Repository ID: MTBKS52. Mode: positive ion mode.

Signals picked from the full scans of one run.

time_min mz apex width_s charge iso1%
10.43 109.523 3.0e0 4 - -
10.43 699.361 2.9e1 5 - -
10.43 171.989 6.1e0 3 - -
10.44 100.955 3.0e0 2 - -
10.44 633.288 3.0e0 5 - -
10.44 516.346 3.0e0 3 - -
10.45 114.968 1.3e1 3 - -
10.45 100.014 1.1e1 7 - -
10.45 262.231 7.1e0 3 - -
10.45 102.093 6.1e0 4 - -
10.45 124.959 5.3e0 6 - -
10.45 130.016 4.3e0 5 - -
10.46 113.015 1.6e1 5 - -
10.47 701.367 9.1e0 4 - -
10.48 477.289 1.6e1 3 - -
10.48 153.990 9.1e0 5 - -
10.48 733.321 5.1e0 3 - -
10.49 167.991 4.1e0 7 - -
10.49 130.972 3.7e1 5 - -
10.49 694.404 3.1e1 9 - -
10.49 143.964 2.5e1 6 - -
10.51 335.256 2.0e1 3 - -
10.51 152.995 2.0e0 4 - -
10.52 139.990 3.9e1 4 - -
10.52 659.377 1.2e1 4 - -
10.53 113.018 1.4e1 3 - -
10.54 730.285 3.2e1 6 - -
10.54 169.979 1.4e1 4 - -
10.54 117.962 1.1e1 7 - -
10.54 492.276 7.7e0 4 - -
10.54 101.513 7.1e0 5 - -
10.54 142.962 8.6e0 5 - -
10.55 112.084 4.1e0 6 - -
10.55 500.337 3.0e0 5 - -
10.56 700.356 1.4e1 5 - -
10.56 171.999 1.3e1 4 - -
10.56 112.711 2.0e0 4 - -
10.57 142.995 7.9e0 4 - -
10.59 114.016 5.1e0 5 - -
10.59 102.505 3.0e0 9 - -
